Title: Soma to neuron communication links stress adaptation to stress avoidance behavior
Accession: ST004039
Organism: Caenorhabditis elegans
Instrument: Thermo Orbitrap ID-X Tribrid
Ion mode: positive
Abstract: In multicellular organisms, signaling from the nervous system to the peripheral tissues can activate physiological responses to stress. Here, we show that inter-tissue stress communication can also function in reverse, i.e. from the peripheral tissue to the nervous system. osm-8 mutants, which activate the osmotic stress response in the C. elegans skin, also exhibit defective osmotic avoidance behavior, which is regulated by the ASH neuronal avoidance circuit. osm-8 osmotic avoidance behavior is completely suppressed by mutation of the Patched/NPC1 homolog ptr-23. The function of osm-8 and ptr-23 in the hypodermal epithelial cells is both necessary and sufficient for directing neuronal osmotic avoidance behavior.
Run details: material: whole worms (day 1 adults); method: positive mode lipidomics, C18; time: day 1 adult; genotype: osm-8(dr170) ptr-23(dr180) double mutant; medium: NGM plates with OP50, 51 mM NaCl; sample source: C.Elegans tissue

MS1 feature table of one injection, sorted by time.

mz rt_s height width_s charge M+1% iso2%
1470.2439 959 3.3e5 6 - - -
852.6468 959 3.1e5 9 1 62 -
664.5876 959 2.6e5 8 1 42 -
641.5116 959 2.3e5 8 - - -
553.5554 959 2.0e5 6 - - -
1472.2552 959 1.5e5 11 - - -
766.5738 961 9.8e5 8 1 45 -
796.5852 961 6.6e5 8 1 50 -
740.6399 961 4.7e5 8 1 52 -
784.7022 961 4.4e5 6 - - -
670.6344 961 3.8e5 6 - - -
943.7220 961 2.1e5 8 1 60 -
807.6857 961 1.5e5 6 - - -
511.5084 962 1.7e6 8 1 33 -
764.5820 962 6.9e5 6 1 48 -
556.5663 962 6.3e5 6 - - -
433.4766 962 4.5e5 8 - - -
792.6130 962 3.5e5 8 - - -
493.4978 962 3.4e5 6 - - -
818.6711 962 1.6e5 8 - - -
698.6658 962 1.6e5 8 - - -
835.6896 964 1.3e6 9 1 56 11
773.5901 964 7.9e5 9 - - -
392.2279 964 3.3e5 340 - - -
598.5405 964 3.0e5 8 1 36 -
692.5590 964 2.2e5 8 - - -
525.5605 965 4.6e5 6 - - -
672.6504 965 3.2e5 6 - - -
740.5561 965 1.9e5 15 - - -
452.2490 965 1.7e5 52 - - -
831.7029 967 1.3e6 8 1 45 15
691.5844 967 1.1e6 8 1 45 -
808.6267 967 9.5e5 9 1 56 16
712.6449 967 6.8e5 8 1 45 -
756.7072 967 6.8e5 6 1 51 -
497.5291 967 5.0e5 6 - - -
461.5080 967 3.1e5 6 - - -
624.5924 967 2.6e5 6 - - -
770.7227 967 2.5e5 6 1 53 -
438.2696 967 2.0e5 52 - - -
454.2645 967 1.6e5 250 - - -
864.6469 968 1.5e6 8 1 58 16
776.6159 968 1.4e6 9 1 56 17
825.6447 968 4.0e5 9 1 54 -
1142.6447 968 2.9e5 11 1 100 58
1434.1246 968 2.3e5 8 1 84 71
857.6822 970 4.3e5 6 - - -
772.6655 970 3.6e5 8 - - -
885.7134 970 3.5e5 6 - - -
738.5403 970 3.4e5 8 - - -
800.6969 970 2.6e5 8 1 45 -
1170.6766 970 2.4e5 9 1 92 49
813.6923 970 1.9e5 11 - - -
648.5562 971 4.1e5 9 1 46 -
325.2736 971 1.8e5 8 - - -
840.6474 973 6.4e5 9 1 55 14
686.5717 973 4.3e5 8 1 50 -
615.4968 973 3.6e5 6 1 42 -
643.5297 973 3.4e5 8 - - -
743.5522 973 3.4e5 6 1 63 -
681.4843 973 3.0e5 12 1 43 -
341.3047 973 2.8e5 6 - - -
701.5824 973 2.6e5 8 - - -
638.5723 973 2.1e5 8 - - -
378.2485 973 1.9e5 35 - - -
741.5543 974 1.2e6 8 - - -
420.2592 974 4.5e5 73 - - -
784.5848 974 4.4e5 8 1 54 -
352.2329 974 3.0e5 34 - - -
494.2959 974 1.6e5 216 - - -
368.2278 974 1.5e5 23 - - -
734.5693 976 1.6e6 8 1 43 -
676.5299 976 3.4e5 6 - - -
432.2955 976 2.8e5 37 - - -
794.5664 976 2.7e5 8 1 38 -
525.5605 976 2.0e5 6 - - -
658.5618 976 2.0e5 12 - - -
959.7170 976 1.6e5 12 1 65 -
760.5848 977 1.4e6 9 1 48 -
687.6325 977 3.5e5 8 - - -
768.5911 977 3.0e5 9 1 44 -
770.6058 977 1.7e5 6 - - -
482.2958 977 1.4e5 38 - - -
951.7005 977 1.4e5 6 - - -
966.7715 979 9.9e5 6 1 61 22
704.5596 979 6.0e5 8 1 44 -
800.6525 979 4.0e5 8 1 44 -
945.7376 979 1.6e5 6 - - -
610.5399 980 1.4e6 8 1 40 9
724.4886 980 1.4e6 6 1 51 -
662.5719 980 1.0e6 8 1 52 -
633.6157 980 7.7e5 6 1 38 -
604.5783 980 4.1e5 6 - - -
852.6477 980 3.7e5 8 1 51 -
790.6320 980 3.4e5 9 1 53 -
575.5033 980 2.4e5 9 - - -
844.6417 980 2.4e5 6 - - -
299.2578 980 2.2e5 6 - - -
588.5582 980 2.2e5 6 - - -
850.6291 980 1.8e5 9 1 55 -
690.6037 980 1.8e5 9 - - -
1488.1730 982 1.0e6 8 1 93 -
766.5717 982 7.8e5 9 1 49 -
674.5716 982 6.2e5 8 1 47 -
810.6006 982 4.5e5 8 1 51 -
1462.1573 983 9.6e5 6 1 103 50
860.6846 983 5.7e5 6 1 50 -
824.6124 983 5.0e5 12 1 55 -
761.6163 983 2.8e5 6 1 54 -
796.6190 983 2.4e5 6 - - -
832.6916 983 2.2e5 8 - - -
740.5821 985 9.2e5 8 1 49 -
740.5564 985 7.4e5 9 1 49 -
1436.1413 985 6.4e5 6 1 87 43
768.6128 985 5.6e5 6 1 58 -
844.6539 985 3.5e5 5 - - -
781.6092 985 2.1e5 6 - - -
787.6682 986 7.7e5 8 1 45 -
686.6291 988 2.9e5 6 - - -
822.6002 990 1.3e6 8 1 52 -
648.5562 990 2.1e5 8 - - -
683.5818 991 1.0e6 6 1 43 -
511.5083 991 9.9e5 6 1 25 -
726.6239 991 9.8e5 6 1 46 -
784.7021 991 8.5e5 6 1 49 -
770.6512 991 5.9e5 6 1 55 -
580.5662 991 4.5e5 8 1 48 -
1474.1569 991 3.9e5 8 1 127 62
316.1754 991 1.9e5 140 - - -
352.1966 991 1.5e5 102 - - -
586.5403 993 1.0e6 6 - - -
800.6598 993 9.9e5 8 1 45 -
1098.9843 993 9.2e5 6 - - -
1413.1487 993 6.2e5 6 1 104 -
772.6295 993 5.5e5 6 - - -
1490.1523 993 4.0e5 6 1 98 -
840.6457 993 3.4e5 8 1 69 -
899.7283 993 3.3e5 6 - - -
664.5506 993 2.4e5 6 - - -
858.7021 993 2.4e5 6 - - -
1486.1574 993 2.4e5 6 1 104 -
255.1591 993 1.8e5 172 - - -
961.7321 993 1.6e5 11 - - -
408.2227 993 1.4e5 285 - - -
831.6943 994 6.7e5 9 1 52 -
871.6974 994 6.0e5 6 - - -
1340.1438 994 5.2e5 6 1 89 -
668.6301 994 5.1e5 6 - - -
632.5587 994 5.1e5 9 1 39 -
655.6343 994 4.2e5 6 - - -
702.5668 994 3.8e5 8 - - -
704.5587 994 3.3e5 8 - - -
462.2975 994 2.6e5 6 - - -
788.6274 994 2.1e5 8 - - -
589.5553 994 1.6e5 6 - - -
790.6316 996 8.9e5 6 1 57 13
798.6002 996 8.2e5 9 1 68 -
768.5898 996 7.3e5 6 1 44 -
770.6059 996 7.1e5 8 1 50 -
568.5297 996 5.2e5 6 - - -
1482.1226 996 2.9e5 8 1 103 55
267.1591 996 2.1e5 280 - - -
339.2892 996 1.7e5 12 - - -
547.4696 997 1.3e6 6 1 28 -
612.5933 997 6.5e5 8 1 42 -
465.4663 997 4.6e5 6 - - -
626.6077 997 1.9e5 6 - - -
598.5404 997 1.8e5 9 - - -
379.2158 997 1.6e5 163 - - -
756.6709 999 5.8e5 9 1 53 -
629.5119 999 4.6e5 9 1 35 -
652.5878 999 3.4e5 11 1 44 -
805.6790 999 2.7e5 8 1 51 -
490.3009 999 2.0e5 233 - - -
413.2661 1000 6.7e5 11 1 25 -
687.6608 1000 4.9e5 6 - - -
750.5579 1000 4.8e5 11 - - -
846.6643 1000 2.4e5 11 1 60 -
843.6944 1000 2.3e5 11 1 52 -
866.6627 1000 2.1e5 8 1 58 -
664.5850 1002 7.8e5 6 1 44 -
674.5716 1002 6.9e5 6 1 49 -
478.3890 1002 5.6e5 11 1 37 -
809.6504 1002 3.9e5 9 1 63 -
810.6007 1002 3.3e5 6 - - -
781.5351 1002 1.6e5 6 - - -
702.6023 1002 1.5e5 6 - - -
565.5666 1003 8.9e5 8 1 36 -
832.6865 1003 8.9e5 6 1 57 -
786.6005 1003 8.6e5 9 1 52 -
776.5796 1003 7.7e5 9 1 51 -
766.5978 1003 7.5e5 6 1 56 -
1024.7325 1003 5.8e5 6 - - -
610.6245 1003 5.8e5 6 - - -
804.6112 1003 5.5e5 8 1 55 -
794.6290 1003 4.1e5 6 - - -
842.6624 1003 3.4e5 9 1 52 -
589.5186 1003 2.5e5 8 - - -
623.6198 1003 2.4e5 8 - - -
587.5485 1003 1.5e5 6 - - -
746.6057 1005 1.7e6 6 1 42 -
849.7052 1005 1.1e6 9 1 53 15
821.6979 1005 2.9e5 12 - - -
817.6070 1005 2.6e5 12 1 49 -
782.5672 1005 2.1e5 6 - - -
540.5349 1006 9.3e5 9 1 30 -
706.5745 1006 7.3e5 8 1 41 -
822.6419 1006 2.0e5 8 1 73 -
754.5716 1008 1.5e6 11 1 42 -
1492.1668 1008 8.2e5 8 1 96 41
782.6492 1008 6.4e5 6 1 52 -
1488.1712 1008 4.5e5 8 1 101 55
833.7106 1008 3.7e5 8 1 54 -
845.7186 1008 3.5e5 6 1 51 -
591.5712 1008 2.6e5 6 - - -
878.6638 1008 2.0e5 6 - - -
662.5713 1008 1.7e5 12 - - -
548.5035 1009 7.1e5 6 1 31 -
770.6057 1009 3.4e5 8 - - -
652.5507 1009 3.1e5 11 1 33 -
786.6358 1009 2.8e5 8 - - -
874.7002 1009 2.7e5 6 1 50 -
875.7323 1009 2.5e5 6 - - -
1486.1544 1009 2.0e5 9 1 80 -
777.6487 1009 2.0e5 8 - - -
848.6845 1009 1.5e5 6 - - -
839.6605 1011 7.6e5 9 1 56 16
716.5820 1011 2.0e5 8 1 43 -
798.6006 1012 4.9e5 6 1 43 -
854.6662 1015 6.6e5 9 1 56 18
674.5717 1015 5.6e5 8 1 54 -
745.6214 1015 4.6e5 6 1 47 -
748.5850 1015 2.8e5 6 - - -
884.6733 1015 2.7e5 6 1 51 -
706.5980 1015 1.4e5 8 - - -
650.5718 1017 1.1e6 8 1 46 -
772.6662 1017 3.6e5 6 - - -
877.7446 1017 3.1e5 9 1 47 -
678.5666 1017 2.8e5 11 1 48 -
332.2067 1017 2.6e5 174 - - -
655.5273 1017 2.6e5 6 - - -
800.6971 1017 2.6e5 6 - - -
678.6031 1017 2.2e5 8 - - -
624.5926 1020 7.0e5 6 1 50 -
824.6163 1020 4.5e5 6 1 51 -
780.5877 1020 3.8e5 8 1 42 -
866.6630 1020 2.3e5 6 1 53 -
612.5561 1021 7.5e5 9 1 34 -
643.5272 1021 6.1e5 9 1 47 -
666.6032 1021 4.3e5 8 1 47 -
339.2892 1021 2.1e5 8 - - -
746.6085 1023 1.7e6 6 1 54 -
728.5824 1023 9.6e5 6 1 52 -
775.6319 1023 6.7e5 6 1 50 -
450.4305 1023 3.9e5 6 - - -
617.5114 1023 2.8e5 11 1 38 -
788.6527 1023 2.6e5 8 - - -
742.5981 1023 2.4e5 9 - - -
640.5515 1025 1.8e5 9 1 37 -
997.7426 1025 1.6e5 8 - - -
662.5718 1026 1.5e6 8 1 45 -
656.6189 1026 3.8e5 6 1 48 -
690.6030 1026 3.3e5 8 - - -
667.5269 1026 3.2e5 6 - - -
770.6061 1026 2.1e5 8 - - -
603.5342 1026 1.7e5 6 - - -
796.5823 1028 3.1e5 8 1 43 -
652.5506 1029 3.8e5 6 - - -
748.5853 1029 1.8e5 6 - - -
860.7377 1029 1.5e5 6 - - -
886.6891 1029 1.4e5 12 - - -
576.5713 1031 9.6e5 6 1 39 -
842.6628 1031 8.6e5 9 1 60 21
812.6162 1031 6.9e5 8 1 53 -
789.6840 1031 6.5e5 9 1 55 -
766.5718 1031 5.1e5 8 1 40 -
681.6865 1031 2.2e5 5 - - -
682.6452 1032 1.0e6 8 1 37 -
711.6971 1032 9.9e5 8 1 48 -
627.6121 1032 6.4e5 6 - - -
804.6475 1032 5.8e5 8 1 44 -
1368.1756 1032 5.2e5 6 1 83 -
725.7128 1032 4.6e5 8 - - -
768.6708 1034 1.6e6 6 1 55 -
1248.1779 1034 1.6e6 6 1 117 -
1349.2142 1034 1.4e6 6 1 91 52
686.5926 1034 7.6e5 14 1 49 -
707.6182 1034 6.2e5 6 - - -
826.7491 1034 5.6e5 6 1 75 -
1371.1949 1034 5.3e5 6 1 89 -
651.5560 1034 4.4e5 8 - - -
1270.1601 1034 3.8e5 6 1 83 48
798.7179 1034 3.4e5 6 - - -
624.5585 1034 3.0e5 6 - - -
1394.2693 1034 2.8e5 11 - - -
725.6289 1034 2.7e5 6 - - -
784.7029 1034 2.6e5 6 1 68 -
448.2540 1034 2.1e5 99 - - -
450.2696 1034 1.8e5 232 - - -
676.5872 1035 3.8e5 8 1 42 -
691.5480 1035 2.0e5 12 1 48 -
669.5665 1037 4.1e5 12 1 33 -
819.6947 1037 4.0e5 9 1 52 -
714.6243 1037 3.2e5 11 1 44 -
788.6525 1037 2.7e5 9 - - -
846.7022 1038 7.8e5 6 1 54 -
823.6661 1038 3.8e5 6 - - -
824.6166 1038 3.4e5 6 1 54 -
698.6655 1038 3.3e5 6 - - -
678.6001 1038 2.7e5 6 - - -
927.7594 1038 1.9e5 6 - - -
712.6448 1040 1.3e6 8 1 49 -
798.7544 1040 6.1e5 6 1 48 -
770.7223 1040 4.2e5 6 - - -
525.5605 1041 4.9e5 6 - - -
753.6711 1041 4.8e5 6 - - -
756.7079 1041 3.0e5 9 1 66 -
489.5393 1041 2.9e5 6 - - -
884.6873 1041 1.7e5 6 - - -
796.6652 1043 1.5e6 6 1 54 15
836.6579 1043 1.1e6 8 1 52 15
859.7342 1043 1.0e6 6 1 57 -
770.6054 1043 4.0e5 8 1 50 -
692.5820 1043 2.4e5 6 - - -
742.5980 1044 1.4e6 6 1 52 -
770.6290 1044 8.1e5 6 1 54 -
626.5718 1044 5.2e5 9 1 42 -
768.5877 1044 3.1e5 9 - - -
747.5525 1044 1.8e5 6 - - -
1490.1874 1044 1.8e5 6 - - -
539.5397 1046 1.4e6 6 1 32 -
830.6630 1046 1.0e6 9 - - -
437.3454 1046 5.3e5 202 - - -
584.5976 1046 4.6e5 6 - - -
800.6599 1046 3.9e5 6 - - -
804.6473 1046 3.8e5 9 - - -
704.5821 1046 3.3e5 9 1 48 -
521.5290 1046 2.6e5 6 - - -
561.5216 1046 2.5e5 6 - - -
732.6133 1046 1.8e5 9 - - -
449.3375 1046 1.7e5 101 1 39 -
413.2661 1047 6.7e5 84 1 25 -
853.6760 1047 4.5e5 9 1 59 -
756.6705 1047 2.6e5 5 - - -
913.7442 1047 2.5e5 8 1 60 -
654.5666 1047 2.0e5 6 - - -
983.8232 1047 1.7e5 5 - - -
822.5979 1049 1.9e5 6 - - -
638.5718 1050 8.6e5 9 1 44 -
759.6372 1050 4.9e5 8 1 44 -
762.6004 1050 3.9e5 6 1 48 -
868.6813 1050 3.5e5 8 1 52 -
643.5271 1050 3.3e5 12 1 48 -
666.6034 1050 1.7e5 14 - - -
769.5862 1053 9.4e5 6 1 46 -
686.5926 1053 6.9e5 9 1 40 -
772.6209 1053 5.7e5 9 1 47 -
714.6242 1053 2.7e5 8 1 48 -
669.5661 1053 2.5e5 6 - - -
691.5479 1053 2.4e5 9 - - -
768.6130 1053 2.1e5 8 - - -
666.5666 1055 8.4e5 9 1 45 -
620.5974 1055 7.8e5 6 1 42 -
768.5875 1055 6.4e5 8 - - -
694.5980 1055 4.8e5 9 1 43 -
718.5978 1055 4.3e5 8 1 43 -
660.5901 1055 3.7e5 6 1 54 -
692.5821 1055 2.3e5 8 - - -
603.5345 1055 1.5e5 6 - - -
832.2401 1057 3.8e5 6 - - -
886.7338 1057 3.6e5 6 - - -
664.5875 1057 3.3e5 8 1 33 -
730.5979 1057 2.4e5 6 - - -
789.6474 1057 2.1e5 8 - - -
800.6607 1058 1.7e6 6 1 51 18
596.5975 1058 7.6e5 8 1 47 -
841.6871 1058 5.5e5 6 - - -
831.6665 1058 5.2e5 11 1 29 -
870.7389 1058 4.7e5 6 - - -
692.6165 1060 2.7e5 6 - - -
784.6229 1060 2.6e5 6 - - -
769.6661 1061 9.5e5 6 1 50 -
798.7178 1061 8.0e5 6 1 51 -
733.5948 1061 7.0e5 6 1 46 -
798.6821 1061 3.1e5 6 - - -
812.7336 1061 2.9e5 6 - - -
810.5978 1061 2.4e5 6 - - -
826.6320 1063 6.2e5 8 1 59 -
626.6080 1063 5.4e5 6 - - -
850.6735 1063 4.9e5 6 1 64 -
784.7022 1063 3.0e5 8 1 58 -
780.5877 1063 1.6e5 6 1 60 -
666.6507 1066 1.2e6 8 1 44 -
695.7021 1066 1.1e6 8 1 47 -
803.6997 1066 9.7e5 9 1 55 14
653.6554 1066 7.6e5 8 1 47 -
709.7178 1066 4.1e5 6 - - -
1052.7638 1066 3.7e5 6 - - -
746.6289 1066 1.8e5 6 - - -
660.5899 1067 1.7e6 6 1 45 -
